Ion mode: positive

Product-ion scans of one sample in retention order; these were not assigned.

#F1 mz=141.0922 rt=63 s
MAJOR, 30-100%:
97.0634,141.0914
MODERATE, 10-30%:
123.0795
MINOR, 0-10%:
81.0735,89.9468,98.0653,100.0330,100.9346,112.0730,113.0924,113.9660,118.0456,124.0402,128.9730

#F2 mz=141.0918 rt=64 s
MAJOR, 30-100%:
97.0634,141.0902
MODERATE, 10-30%:
95.0863,113.0949,117.0374,123.0837
MINOR, 0-10%:
81.0687,85.0268,90.9486,93.0209,95.0475,113.9660,126.0432,134.9597

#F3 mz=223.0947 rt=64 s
MAJOR, 30-100%:
99.0358,118.9193,121.1001,137.0204,137.0613,160.0590,167.1099,178.0371,180.9093,181.1135,187.0986,193.0177,196.0311,205.0865

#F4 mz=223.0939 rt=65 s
MAJOR, 30-100%:
223.0967
MINOR, 0-10%:
81.0674,103.0427,120.0448,137.0619,157.0534,178.0728,182.0798,192.0772,196.0888,201.0777,204.0987,213.0506,213.0758

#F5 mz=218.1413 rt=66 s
MAJOR, 30-100%:
183.0977
MODERATE, 10-30%:
85.0319,99.0456,125.0606,167.1111,184.1056,185.1153,201.1101,207.0030
MINOR, 0-10%:
111.0890,123.0750,157.0850,161.0484,197.9653

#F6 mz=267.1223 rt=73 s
MAJOR, 30-100%:
267.1224
MODERATE, 10-30%:
143.0866,182.9824,265.1418
MINOR, 0-10%:
135.0009,165.0921,173.0141,183.1202,193.1211,208.9654,224.1413,237.0898,245.0770,251.9391

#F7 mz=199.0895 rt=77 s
MAJOR, 30-100%:
79.0548,81.0686,91.0577,93.0662,123.0803,127.0688,128.9517,135.0827,152.0358,153.0960,158.9600,174.9699,181.0909,190.9998

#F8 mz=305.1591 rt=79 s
MAJOR, 30-100%:
137.0605,305.1607
MODERATE, 10-30%:
122.0357,183.0848,261.0410
MINOR, 0-10%:
97.0599,149.0576,213.0896,237.0640,243.1030,246.9717,269.0975,269.1483,303.0940

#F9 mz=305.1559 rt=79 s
MAJOR, 30-100%:
137.0605,305.1542
MODERATE, 10-30%:
153.0687
MINOR, 0-10%:
106.0472,142.0848,167.0962,169.0662,181.0710,211.0308,241.1111,253.1011,293.0744,295.0745,298.0623

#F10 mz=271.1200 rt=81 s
MAJOR, 30-100%:
271.1181
MODERATE, 10-30%:
228.1119
MINOR, 0-10%:
78.0890,137.0231,155.0675,169.0711,182.1164,183.0898,196.0679,228.0853,233.1230,240.0574,245.1257,260.9456

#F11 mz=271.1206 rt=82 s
MAJOR, 30-100%:
271.1210
MODERATE, 10-30%:
228.1148
MINOR, 0-10%:
169.0579,184.0569,186.0879,187.0913,189.0766,194.0635,205.0606,212.0757,219.1066,225.0624,244.0161,269.2533

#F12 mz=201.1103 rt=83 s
MAJOR, 30-100%:
183.1025
MODERATE, 10-30%:
99.0401,130.0451,147.0443,155.1015,183.0627,201.1138
MINOR, 0-10%:
96.0851,125.0625,127.0618,141.0937,165.0925,172.0698,189.0025

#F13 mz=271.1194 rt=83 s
MAJOR, 30-100%:
271.1193
MODERATE, 10-30%:
228.1154
MINOR, 0-10%:
113.9612,125.0436,139.0353,146.0799,152.0826,155.0725,156.0848,166.0629,195.0580,212.0669,212.0998,229.0469

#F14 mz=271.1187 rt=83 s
MAJOR, 30-100%:
271.1189
MODERATE, 10-30%:
228.1149
MINOR, 0-10%:
98.0552,99.0459,133.0661,135.0814,153.0894,168.0731,199.0736,226.0953,229.1186,238.0643,253.1083,255.1201

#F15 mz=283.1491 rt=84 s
MAJOR, 30-100%:
89.0564,97.0294,97.0571,98.9534,131.0823,137.0593,165.0529,177.1194,181.0530,184.9491,223.1009,254.0109,254.0921,257.1072

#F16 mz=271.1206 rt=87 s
MAJOR, 30-100%:
271.1218
MODERATE, 10-30%:
169.0615,225.0605,228.1102,253.1035
MINOR, 0-10%:
103.0506,151.0373,169.9475,226.0987,242.1173,251.0206,252.1309,253.0040,261.0216

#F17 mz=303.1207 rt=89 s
MAJOR, 30-100%:
137.0596
MODERATE, 10-30%:
122.0360
MINOR, 0-10%:
107.0498,138.0634,158.9937,164.0684,167.0694,179.0668,181.0649,225.0947,241.0887,273.1109,284.1788,285.1133

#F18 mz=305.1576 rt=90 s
MAJOR, 30-100%:
137.0599,305.1587
MODERATE, 10-30%:
138.0629
MINOR, 0-10%:
94.0413,139.0720,152.0674,181.0674,186.0755,241.0328,241.0858,255.0608,269.0261,286.0825,286.1679

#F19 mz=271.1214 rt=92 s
MAJOR, 30-100%:
271.1178
MODERATE, 10-30%:
228.1137
MINOR, 0-10%:
121.0604,151.0389,155.1075,177.0982,179.0344,182.0406,185.0798,187.0525,191.0704,191.1088,213.0715,229.1060

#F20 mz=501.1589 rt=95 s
MAJOR, 30-100%:
501.1528
MINOR, 0-10%:
175.0638,183.0793,183.0967,190.9851,271.1143,275.0545,283.1495,361.0893,395.1255,417.0818,437.1512,442.0704,499.1427

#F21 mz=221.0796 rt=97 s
MAJOR, 30-100%:
221.0765
MODERATE, 10-30%:
125.0557,167.0713,185.0795
MINOR, 0-10%:
139.0524,148.0786,158.0580,184.1409,189.0525,193.1346,198.0589,204.1035,207.9960,211.0586

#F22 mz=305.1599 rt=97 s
MAJOR, 30-100%:
137.0589,305.1568
MODERATE, 10-30%:
138.0611
MINOR, 0-10%:
122.0248,140.1113,153.0724,167.0708,182.0756,196.9558,241.0911,251.0980,273.1065,274.1257,288.0977

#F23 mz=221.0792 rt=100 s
MAJOR, 30-100%:
221.0767
MODERATE, 10-30%:
167.0697
MINOR, 0-10%:
82.0732,130.9837,132.0486,147.0967,157.0264,160.0257,163.0798,166.0388,188.9950,192.0965,211.0865,212.1268

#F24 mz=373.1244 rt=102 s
MAJOR, 30-100%:
373.1257
MODERATE, 10-30%:
137.0582
MINOR, 0-10%:
110.0606,146.0833,161.0923,166.0991,207.0515,211.1084,259.0830,289.2230,331.1812,339.9930,353.1098,354.1088

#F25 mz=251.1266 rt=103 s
MAJOR, 30-100%:
251.1265
MINOR, 0-10%:
87.0420,137.0136,152.1098,153.0643,154.0111,155.1006,161.0628,189.1291,201.0313,215.1321,218.9790,228.0624,233.1261

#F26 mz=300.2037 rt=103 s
MAJOR, 30-100%:
89.0577,137.0605,283.1736
MODERATE, 10-30%:
133.0844,221.1429,284.1754
MINOR, 0-10%:
91.0476,181.0656,182.0747,205.0329,212.0547,239.1503,247.1003,263.1483

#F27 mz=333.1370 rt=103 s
MAJOR, 30-100%:
137.0590,167.0700
MODERATE, 10-30%:
138.0616,168.0720
MINOR, 0-10%:
124.0479,136.0812,153.0841,194.0611,196.0592,211.0758,243.1009,259.0611,289.0258,303.1208

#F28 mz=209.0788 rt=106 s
MAJOR, 30-100%:
209.0800
MINOR, 0-10%:
94.0711,99.0397,108.0863,121.0983,127.0065,137.0535,153.0887,156.0724,168.0078,177.0411,191.1098,197.0519,205.0385

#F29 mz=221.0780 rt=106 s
MAJOR, 30-100%:
221.0799
MODERATE, 10-30%:
123.0788,137.0585
MINOR, 0-10%:
135.0764,141.9714,157.0338,165.0915,166.2036,169.0101,171.0082,174.0453,197.0778,203.1295,219.0688

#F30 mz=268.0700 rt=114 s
MAJOR, 30-100%:
108.0371,113.0575,153.0550,161.0845,164.9586,166.9827,178.0564,201.0714,209.1238,217.0354,246.0804,249.0709,251.0817,257.0075

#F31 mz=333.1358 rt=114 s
MAJOR, 30-100%:
137.0594,167.0692
MODERATE, 10-30%:
122.0348
MINOR, 0-10%:
123.0425,138.0630,143.0433,151.0379,168.0721,183.0843,215.1038,233.1540,255.0947,268.0723,303.1253

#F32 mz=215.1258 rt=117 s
MAJOR, 30-100%:
215.1258
MODERATE, 10-30%:
151.0340,197.1166
MINOR, 0-10%:
84.0427,111.0780,127.0766,135.0779,157.1154,167.1046,179.1073,181.0904,181.1229,187.0609,201.0421

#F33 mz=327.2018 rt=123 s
MAJOR, 30-100%:
89.0575,133.0855,325.1640,327.1981
MODERATE, 10-30%:
134.0988,177.1122,221.1379,283.1785,325.1303
MINOR, 0-10%:
164.0681,178.1085,183.0796,222.0745,252.0759

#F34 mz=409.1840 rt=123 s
MAJOR, 30-100%:
409.1835
MODERATE, 10-30%:
223.0925
MINOR, 0-10%:
163.0496,165.0607,197.1229,205.0824,209.0796,216.0500,221.1195,255.0655,261.0600,344.0972,365.1509,368.2154

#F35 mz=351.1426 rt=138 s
MAJOR, 30-100%:
351.1406
MINOR, 0-10%:
107.0833,150.0639,158.9777,194.0719,205.0866,210.1127,299.1847,304.1199,313.1279,329.0562,332.1544,349.1242,349.1650

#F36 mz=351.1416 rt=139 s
MAJOR, 30-100%:
351.1425
MINOR, 0-10%:
83.0888,131.0479,139.1091,171.0796,177.0847,183.0925,247.0207,249.1137,261.1761,267.1721,332.1664,336.2006,349.1841

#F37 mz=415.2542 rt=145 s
MAJOR, 30-100%:
89.0583,133.0841,177.1126,216.1234,221.1383,415.2598
MODERATE, 10-30%:
202.1078,250.1152,325.1212,327.2022,341.1428,351.1019,385.1328,413.0691

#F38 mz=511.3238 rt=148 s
MAJOR, 30-100%:
267.1576
MODERATE, 10-30%:
265.1387,268.1621
MINOR, 0-10%:
137.0614,156.0106,163.0762,164.0816,167.0694,181.0532,189.0879,269.1635,285.0229,315.1222

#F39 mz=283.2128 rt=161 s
MAJOR, 30-100%:
112.0857,283.2162
MODERATE, 10-30%:
181.0453
MINOR, 0-10%:
113.0866,147.1178,153.0528,165.0947,183.0999,189.0914,229.1213,249.1483,265.1420,267.1685,270.0559

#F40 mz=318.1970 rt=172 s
MAJOR, 30-100%:
89.0588,102.0682,133.0895,167.0341,181.0496,283.1528
MODERATE, 10-30%:
101.0564,123.0397,161.0671,245.1396,250.0833,265.1827,282.0859,301.1714

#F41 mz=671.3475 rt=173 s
MAJOR, 30-100%:
671.3467
MODERATE, 10-30%:
613.3381
MINOR, 0-10%:
151.0602,309.1505,325.1916,354.1573,365.2038,367.2094,368.2142,384.2096,454.2089,510.1830,614.3727,668.4041

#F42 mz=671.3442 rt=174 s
MAJOR, 30-100%:
671.3461
MODERATE, 10-30%:
613.3443
MINOR, 0-10%:
135.0791,181.0494,197.1296,260.1051,279.0862,309.1697,312.1337,353.1729,393.1855,487.2312,668.4022,669.3640

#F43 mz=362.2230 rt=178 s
MAJOR, 30-100%:
89.0587,102.0668,124.0808,133.0858,155.0994,177.1123
MODERATE, 10-30%:
80.0536,146.0943,199.1248,221.1372,362.2238
MINOR, 0-10%:
87.0426,131.0718,167.0711

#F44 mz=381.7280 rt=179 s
MAJOR, 30-100%:
89.0583,133.0850,144.0767,166.0895,188.1045,232.1304,359.1799,359.6836,373.2147
MODERATE, 10-30%:
139.0429,155.0980,165.0864,189.0472,210.1177

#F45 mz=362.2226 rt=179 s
MAJOR, 30-100%:
89.0580,133.0860,155.0994,177.1133
MODERATE, 10-30%:
80.0532,102.0680,124.0799,168.1068,199.1270,221.1394,362.2237
MINOR, 0-10%:
167.0715,325.1972,327.2235

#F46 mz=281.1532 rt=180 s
MAJOR, 30-100%:
107.0466,187.1122,268.0982,281.1549
MODERATE, 10-30%:
119.0846,121.0669,123.0394,147.0837,159.0832,181.0559,189.0867,263.1255,269.0888,279.1566

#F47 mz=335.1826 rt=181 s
MAJOR, 30-100%:
335.1849
MODERATE, 10-30%:
333.1323
MINOR, 0-10%:
121.0660,134.0925,137.0632,169.1049,171.0645,172.0419,175.1150,181.0864,209.0824,225.0207,255.0976,333.1703

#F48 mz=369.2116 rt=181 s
MAJOR, 30-100%:
367.2097
MODERATE, 10-30%:
103.0369,133.0836,177.1137,221.1371,351.2170,367.1731
MINOR, 0-10%:
89.0587,123.0808,124.0800,155.1026,167.1076,191.1437,349.1894

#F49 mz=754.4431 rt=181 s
MAJOR, 30-100%:
754.4429
MODERATE, 10-30%:
87.0402,89.0576,103.0386,133.0832,167.0686,181.0488,283.1635,351.1773,367.1869,367.2057,409.1903,409.2218,417.1197

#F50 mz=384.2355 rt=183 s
MAJOR, 30-100%:
89.0585,133.0855,155.1006,177.1128
MODERATE, 10-30%:
102.0668,124.0813,168.1064,199.1271,221.1344,265.1651,382.1935,382.2165
MINOR, 0-10%:
134.0889,384.2379

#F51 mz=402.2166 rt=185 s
MAJOR, 30-100%:
89.0587,103.0383,133.0851,146.0970,153.0638,166.0895,167.0736,173.0833,193.1200,221.1379,238.1219,349.1996,365.1948,384.2695

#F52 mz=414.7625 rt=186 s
MAJOR, 30-100%:
89.0583,133.0859,177.1131,221.1394
MODERATE, 10-30%:
124.0795,155.0993,166.0930,167.0684,181.0507,199.1239,210.1143,265.1631,406.2505,413.2065

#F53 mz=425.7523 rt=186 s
MAJOR, 30-100%:
89.0580,133.0845,144.0772,166.0907,188.1036,199.1263,210.1158,221.1414,423.2029
MODERATE, 10-30%:
146.0944,177.1106,417.2396,417.7349,424.2025

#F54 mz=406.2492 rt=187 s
MAJOR, 30-100%:
89.0586,124.0811,133.0837,155.0997,177.1120,181.0499
MODERATE, 10-30%:
102.0719,151.0766,167.0705,179.0733,199.1269,221.1354,223.0910,406.2478

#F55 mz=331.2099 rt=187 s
MAJOR, 30-100%:
331.2097
MODERATE, 10-30%:
181.0506,329.1920
MINOR, 0-10%:
98.0686,121.1006,132.0856,141.0891,167.1061,179.1137,216.9739,258.0963,279.1955,281.1112,286.1816

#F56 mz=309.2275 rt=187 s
MAJOR, 30-100%:
117.0901,175.1323
MODERATE, 10-30%:
99.0426,115.0776,121.0621,123.0776,125.0948,135.0778,153.0920,181.1198,209.1586,213.1285,289.1843,307.1440

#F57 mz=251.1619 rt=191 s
MAJOR, 30-100%:
251.1636
MINOR, 0-10%:
95.0833,110.1062,147.1143,169.0419,175.0519,179.0826,197.0642,204.1119,213.1304,215.1316,227.0691,230.1178,233.0920

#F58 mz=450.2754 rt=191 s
MAJOR, 30-100%:
89.0585,133.0864,155.0984,177.1122
MODERATE, 10-30%:
80.0529,87.0429,102.0666,124.0798,146.0947,178.1154,199.1247,221.1416
MINOR, 0-10%:
111.0738,243.1568

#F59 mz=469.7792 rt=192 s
MAJOR, 30-100%:
89.0591,133.0855,144.0779,166.0944,177.1124,199.1234,221.1361,232.1277,243.1536,254.1436,461.2626,467.2249,467.2592,468.2645

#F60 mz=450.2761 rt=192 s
MAJOR, 30-100%:
89.0587,133.0852,155.0988,177.1130
MODERATE, 10-30%:
80.0540,102.0680,124.0819,175.0984,199.1266,209.0835,221.1403
MINOR, 0-10%:
168.1076,243.1527,448.2498

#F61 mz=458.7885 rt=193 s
MAJOR, 30-100%:
89.0584,133.0856,177.1134,221.1423,243.1536
MODERATE, 10-30%:
111.0702,144.0751,155.1006,188.1020,209.1138,265.1693,423.2359,457.1414,457.2286

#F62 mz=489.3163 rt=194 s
MAJOR, 30-100%:
89.0583,133.0840,155.1022,166.0906,177.1129,188.0985,199.1260,210.1190,221.1394,233.0721,483.2833,483.7848
MODERATE, 10-30%:
225.0789,232.1301

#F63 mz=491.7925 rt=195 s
MAJOR, 30-100%:
89.0564,133.0846,166.0906,177.1160,188.1052,210.1170,221.1408,232.1279,254.1468,472.7833,481.2932,483.2794,483.7862,489.2419

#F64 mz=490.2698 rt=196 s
MAJOR, 30-100%:
89.0582,102.0665,133.0848,177.1155
MODERATE, 10-30%:
87.0451,103.0369,124.0779,166.0885,221.1415,235.1200,239.1309,243.1506,245.0754,353.2196

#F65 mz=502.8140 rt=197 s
MAJOR, 30-100%:
89.0582,133.0854,177.1153,188.1031,199.1265,221.1395,501.2584
MODERATE, 10-30%:
87.0425,124.0818,144.0814,210.1169,232.1297,243.1465,502.8146

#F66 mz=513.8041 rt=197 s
MAJOR, 30-100%:
89.0587,133.0848,166.0907,177.1120,188.1032,210.1161,232.1296,254.1426,276.1560,502.8193,505.2860,513.8070
MODERATE, 10-30%:
494.3068,505.7976

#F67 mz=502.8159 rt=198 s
MAJOR, 30-100%:
89.0580,133.0869,166.0907,177.1134,199.1225,501.2603
MODERATE, 10-30%:
80.0529,102.0679,111.0776,155.0970,188.1021,210.1173,243.1527,249.1410

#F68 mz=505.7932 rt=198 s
MAJOR, 30-100%:
89.0577,133.0854,144.0786,155.0985,166.0926,177.1104,188.1053,210.1205,221.1415,232.1311,254.1428,281.1730,503.2138
MODERATE, 10-30%:
265.1588

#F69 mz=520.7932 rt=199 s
MAJOR, 30-100%:
181.0501
MODERATE, 10-30%:
89.0569,133.0851,146.0933,177.1142,221.1408,243.1537,261.1391,325.0925,343.1010,359.1493,519.2176
MINOR, 0-10%:
137.0618,254.1402

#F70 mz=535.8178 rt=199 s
MAJOR, 30-100%:
89.0573,133.0840,177.1150,232.1317,254.1425,265.1664,276.1580,527.3059,527.8076,528.3106,535.8210
MODERATE, 10-30%:
144.0802,516.3162,524.8245

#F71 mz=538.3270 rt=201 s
MAJOR, 30-100%:
89.0582,133.0855,177.1124,221.1373
MODERATE, 10-30%:
87.0429,102.0681,124.0782,134.0895,155.0974,168.1068,199.1264,243.1503
MINOR, 0-10%:
146.0935,536.3189

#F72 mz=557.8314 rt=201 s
MAJOR, 30-100%:
89.0578,133.0847,166.0897,177.1131,210.1140,232.1303,243.1504,254.1474,547.3406,549.3191,550.3254,555.3181,555.3506
MODERATE, 10-30%:
221.1403

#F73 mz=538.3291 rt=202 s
MAJOR, 30-100%:
89.0581,133.0855,155.0987,177.1145,221.1362
MODERATE, 10-30%:
80.0534,131.0693,146.0942,168.1083,199.1259,234.1433,343.1471,535.2798
MINOR, 0-10%:
349.2081

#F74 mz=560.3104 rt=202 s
MAJOR, 30-100%:
560.3114
MODERATE, 10-30%:
89.0585,210.1149,557.8253
MINOR, 0-10%:
123.0802,144.0767,188.1002,232.1239,298.1700,311.1785,529.2217,557.2192,557.2934,558.3295

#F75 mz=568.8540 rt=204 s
MAJOR, 30-100%:
89.0575,133.0869,184.0731,567.3006
MODERATE, 10-30%:
144.0771,177.1124,188.1057,199.1273,210.1204,221.1384,309.1888,566.3171
MINOR, 0-10%:
124.9991,353.2151

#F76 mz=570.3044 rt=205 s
MAJOR, 30-100%:
184.0729,570.3031
MODERATE, 10-30%:
89.0583,133.0856,166.0917,185.0788,567.3049
MINOR, 0-10%:
86.0937,124.9969,177.1077,188.1035,210.1194,567.8004,568.3126

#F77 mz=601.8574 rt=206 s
MAJOR, 30-100%:
89.0580,133.0841,177.1110,593.3467,593.8462,601.8584
MODERATE, 10-30%:
166.0920,181.0508,210.1199,232.1300,276.1577,590.8674,599.3749,599.8781

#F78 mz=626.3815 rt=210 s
MAJOR, 30-100%:
623.0319
MODERATE, 10-30%:
89.0566,133.0869,624.0349
MINOR, 0-10%:
155.1020,177.1122,199.1288,221.1391,243.1517,245.9359,541.0056,622.0264,623.2848,623.3182

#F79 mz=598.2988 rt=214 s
MAJOR, 30-100%:
184.0732,598.3018
MINOR, 0-10%:
124.9983,185.0774,299.1117,595.2269,595.3445,596.3376,596.3502

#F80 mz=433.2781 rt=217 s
MAJOR, 30-100%:
433.2765
MINOR, 0-10%:
130.0817,139.1133,169.0837,189.1135,219.0997,225.1140,235.1018,287.1486,413.2119,417.2292,431.1539,431.1982,431.2566

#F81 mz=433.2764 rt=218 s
MAJOR, 30-100%:
433.2758
MODERATE, 10-30%:
231.1234
MINOR, 0-10%:
97.0629,119.0840,213.1108,239.1262,245.1409,264.1241,299.1511,377.2288,397.1357,417.2648,431.2001,431.2580

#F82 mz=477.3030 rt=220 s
MAJOR, 30-100%:
477.3012
MINOR, 0-10%:
135.1203,141.0930,147.1168,151.1094,171.0790,175.0999,296.1154,459.1945,461.2787,474.3333,475.1811,475.2293,475.2693

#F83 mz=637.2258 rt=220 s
MAJOR, 30-100%:
635.3663,637.2261
MODERATE, 10-30%:
184.0749,266.1648,319.0991,327.2118,425.1211,440.1492,634.4395,635.1998,635.4196
MINOR, 0-10%:
167.0771,338.2040,434.2182

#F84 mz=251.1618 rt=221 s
MAJOR, 30-100%:
251.1605
MINOR, 0-10%:
93.0643,119.0876,137.0570,146.9990,149.0949,154.0343,159.0685,173.1344,181.0531,190.0631,211.0558,229.0417,235.1721

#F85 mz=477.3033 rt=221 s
MAJOR, 30-100%:
477.3041
MINOR, 0-10%:
99.0748,125.0903,137.0585,179.0784,249.1310,251.1605,252.1644,278.1313,319.1400,333.2031,441.1614,457.2521,475.2903

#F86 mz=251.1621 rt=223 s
MAJOR, 30-100%:
251.1644
MINOR, 0-10%:
83.0843,121.1006,145.1228,149.0106,151.1125,169.0219,181.1225,202.0416,213.0766,214.1058,216.1261,229.0708,233.1620

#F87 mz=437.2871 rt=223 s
MAJOR, 30-100%:
435.2349,435.2666,437.2910
MODERATE, 10-30%:
363.2436,419.2824
MINOR, 0-10%:
153.0894,177.0537,181.0184,219.1769,227.1308,251.1573,265.1360,267.1579,282.1326

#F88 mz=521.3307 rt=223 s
MAJOR, 30-100%:
521.3283
MODERATE, 10-30%:
519.2935
MINOR, 0-10%:
155.1120,174.1169,179.1075,279.1082,295.1017,361.1657,445.7134,498.5034,505.2460,518.3351,519.2254,519.3741

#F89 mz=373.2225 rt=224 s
MAJOR, 30-100%:
373.2184
MODERATE, 10-30%:
129.0884,153.0922,157.0877,175.1016,183.1034,189.1112,355.2202,371.1418
MINOR, 0-10%:
99.0062,137.0626,185.0831,356.2172,357.8026

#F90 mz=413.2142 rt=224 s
MAJOR, 30-100%:
413.2165
MODERATE, 10-30%:
411.2339
MINOR, 0-10%:
95.0827,99.0422,105.0754,127.1070,177.1272,183.1014,211.0993,227.1318,359.2612,377.2248,379.2539,411.1908

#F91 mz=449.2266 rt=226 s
MAJOR, 30-100%:
431.2211,433.2561,447.2330
MODERATE, 10-30%:
99.0454,149.0937,211.1284,246.1451,261.1373,335.1740,350.1858,394.2326,412.2831,415.2353,447.1874
